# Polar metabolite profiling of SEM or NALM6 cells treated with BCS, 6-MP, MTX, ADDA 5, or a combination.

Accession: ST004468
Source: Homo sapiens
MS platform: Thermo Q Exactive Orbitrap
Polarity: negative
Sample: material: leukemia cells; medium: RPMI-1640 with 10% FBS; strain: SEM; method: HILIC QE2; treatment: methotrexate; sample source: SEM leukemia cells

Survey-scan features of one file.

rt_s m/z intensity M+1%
495 337.058 1.2e7 10
496 103.004 7.6e7 3
496 245.043 8.3e6 7
498 163.026 1.9e8 6
498 165.041 9.6e7 6
499 135.031 3.3e8 0
499 279.053 5.9e7 -
499 307.048 4.6e7 9
499 197.987 2.1e7 7
499 309.063 1.7e7 10
499 306.052 1.2e7 -
499 75.009 4.7e6 -
499 308.067 4.2e6 -
499 327.057 4.0e6 -
499 320.998 3.3e6 11
501 103.004 7.6e7 -
501 136.034 1.5e7 -
502 278.057 1.5e7 -
502 280.056 5.0e6 -
506 309.046 5.9e6 11
509 289.037 3.9e6 8
511 317.032 3.8e6 7
512 99.009 5.8e6 -
512 363.038 5.8e6 14
512 299.022 4.6e6 16
514 145.015 1.3e9 6
514 115.005 4.6e7 4
514 291.036 1.8e7 12
514 87.009 1.7e7 3
514 71.014 8.8e6 4
514 337.041 8.6e6 16
514 345.027 5.5e6 15
515 191.021 3.7e7 6
515 180.992 4.5e6 -
515 143.000 3.2e6 -
517 145.061 4.3e6 -
518 383.047 4.7e6 17
518 390.037 3.6e6 -
518 129.021 2.7e7 -
518 391.033 1.5e7 11
518 145.010 6.9e6 -
523 135.031 9.0e6 -
524 201.053 9.1e6 7
524 365.054 7.9e6 13
524 231.063 5.7e6 9
527 161.010 3.8e6 6
528 195.052 3.7e6 9
530 165.041 1.8e8 6
530 339.074 3.9e7 11
530 338.078 9.7e6 -
536 265.056 9.7e6 10
536 169.015 4.2e6 8
543 119.036 4.0e6 -
543 245.030 3.3e6 11
546 101.025 8.8e6 -
546 375.038 7.9e6 13
548 119.036 5.3e6 -
550 175.036 8.5e6 -
550 124.009 6.6e6 -
552 145.063 1.3e7 6
552 71.014 4.5e6 -
553 175.020 7.2e7 -
553 175.018 2.9e7 -
553 175.032 2.8e7 -
557 373.039 8.3e6 -
558 175.026 3.4e9 7
558 351.057 4.6e7 15
558 178.033 3.9e6 -
559 87.009 3.7e7 -
559 174.018 4.7e6 -
559 99.009 3.5e6 -
561 115.005 1.2e8 5
561 177.030 4.2e7 -
561 127.005 9.0e6 -
561 71.014 4.5e6 -
562 175.086 1.2e7 -
562 113.026 8.5e6 -
562 261.073 7.8e6 12
562 331.072 4.7e6 13
562 175.041 4.4e6 -
564 175.015 8.6e6 -
565 359.043 1.8e7 16
565 175.088 8.2e6 -
567 358.047 5.0e6 -
569 147.031 8.6e6 -
569 174.965 7.3e6 -
571 277.057 8.0e6 13
572 175.032 6.0e6 -
574 375.038 6.3e6 14
575 367.052 1.7e7 -
575 385.063 5.0e6 12
577 138.021 5.8e6 -
577 305.052 3.7e6 -
580 146.047 1.4e8 0
580 128.037 2.9e7 5
580 147.050 8.0e6 14
580 102.056 4.0e6 -
583 309.019 4.4e6 16
584 96.970 7.9e6 -
584 244.059 3.1e6 -
586 182.060 7.9e6 5
589 174.042 8.4e6 6
591 132.032 1.1e7 5
594 304.061 2.1e7 10
596 153.998 3.3e7 6
596 75.009 9.8e6 -
597 503.055 3.7e7 20
597 435.078 1.1e7 18
597 506.058 5.3e6 19
597 197.987 2.8e7 7
599 171.008 4.0e6 6
600 87.009 8.6e6 -
600 431.077 6.0e6 18
600 475.067 4.3e6 21
605 85.029 3.2e6 -
606 164.057 1.1e7 6
608 426.023 4.3e6 11
610 83.014 4.2e6 -
610 130.024 3.4e6 -
615 606.075 1.2e7 20
615 277.943 9.5e6 -
616 85.029 1.2e7 -
618 87.009 6.5e7 -
618 165.041 2.1e7 7
618 83.014 6.8e6 5
618 117.021 4.1e6 -
619 191.021 1.3e8 8
619 209.031 4.4e7 6
619 101.025 1.3e7 4
619 383.047 1.3e7 14
621 147.031 1.5e8 6
621 129.021 1.1e8 6
621 87.009 7.0e7 3
621 111.010 2.4e7 6
621 401.058 2.0e7 13
621 419.068 1.7e7 14
621 99.009 1.6e7 5
621 85.029 1.3e7 4
621 426.955 7.4e6 16
621 408.047 6.4e6 -
621 71.014 4.7e6 4
622 409.043 2.6e7 15
622 426.057 4.6e6 -
623 427.054 1.9e7 -
624 391.033 1.2e7 14
624 75.009 9.2e6 -
624 173.010 3.1e6 7
628 83.014 5.4e6 -
629 87.009 4.1e7 -
631 163.026 3.9e7 -
631 407.028 9.0e6 13
631 425.038 8.5e6 14
632 75.009 3.3e7 2
632 207.015 3.3e7 8
632 105.020 1.6e7 -
634 415.037 3.9e6 14
635 423.023 1.2e7 15
635 422.026 3.2e6 -
637 75.009 2.7e7 -
637 245.971 4.3e6 8
649 179.057 1.7e7 6
649 393.012 4.7e6 12
649 395.028 3.2e6 13
650 105.020 2.2e7 3
650 363.002 3.4e6 11
652 133.016 1.5e7 5
668 456.993 3.1e6 -
668 423.023 8.6e7 14
668 422.027 2.2e7 -
669 135.031 3.2e8 5
669 207.015 5.6e7 7
669 505.988 2.2e7 13
669 527.958 7.2e6 28
669 75.009 6.1e6 -
669 565.049 5.9e6 17
669 735.982 3.4e6 34
671 263.475 6.1e6 24
684 105.020 6.1e6 -
691 422.039 3.1e6 -
696 145.016 4.5e6 6
697 335.007 4.4e6 11
697 119.000 1.2e7 3
708 425.038 8.1e6 14
712 427.054 1.1e7 13
712 165.041 7.6e7 6
712 209.031 2.9e7 6
712 147.031 3.4e6 5
717 307.011 9.4e6 9
718 88.988 5.3e7 2
720 220.940 9.3e6 3
720 148.956 5.7e6 3
721 298.917 3.7e6 -
721 88.988 5.4e7 -
726 88.988 3.8e7 -
729 88.988 2.0e7 -
729 205.000 7.5e6 7
730 96.960 3.3e6 -
735 482.961 5.3e6 11
741 154.016 9.4e6 6
745 191.021 7.1e6 7
748 207.015 3.5e6 8
768 197.987 2.1e8 8
768 153.998 7.5e7 7
768 124.000 1.1e7 7
768 106.997 6.5e6 9
768 152.990 4.3e6 13
774 213.982 5.1e6 7
788 116.984 2.0e7 3
796 361.042 4.2e6 14
806 189.005 9.0e6 7
810 347.026 4.8e6 13
818 198.005 4.3e6 8
827 127.005 3.2e6 5
838 320.063 9.9e6 12
838 302.052 8.1e6 12
847 289.020 5.1e6 12
950 410.960 1.3e7 17
1108 100.986 4.4e6 -
1116 100.986 5.5e6 -
1120 268.924 3.9e7 3
1120 166.958 6.6e6 -
1120 685.778 3.8e6 -
1120 202.953 3.5e6 -
1121 228.932 1.1e8 3
1121 400.868 7.8e7 5
1121 334.896 7.2e7 3
1121 294.904 6.1e7 4
1121 440.861 3.4e7 5
1121 347.886 2.4e7 -
1121 367.882 2.2e7 6
1121 506.832 2.0e7 7
1121 162.961 1.2e8 1
1121 188.940 4.1e7 2
1121 100.986 6.2e6 -
1121 665.780 4.4e6 -
1121 314.900 3.2e6 -
1123 546.824 1.2e7 7
1123 824.728 1.2e7 11
1123 718.763 6.8e6 10
1123 930.692 6.5e6 -
1123 559.815 4.6e6 10
1124 122.969 4.4e7 1
1124 612.799 1.9e7 -
1124 632.795 4.3e6 -
1124 145.985 3.6e6 -
1124 204.971 3.6e6 -
1124 738.759 3.1e6 -
1158 204.914 3.7e6 3
1170 220.888 5.2e6 2
1172 116.961 5.5e6 -
1172 236.862 4.1e6 2
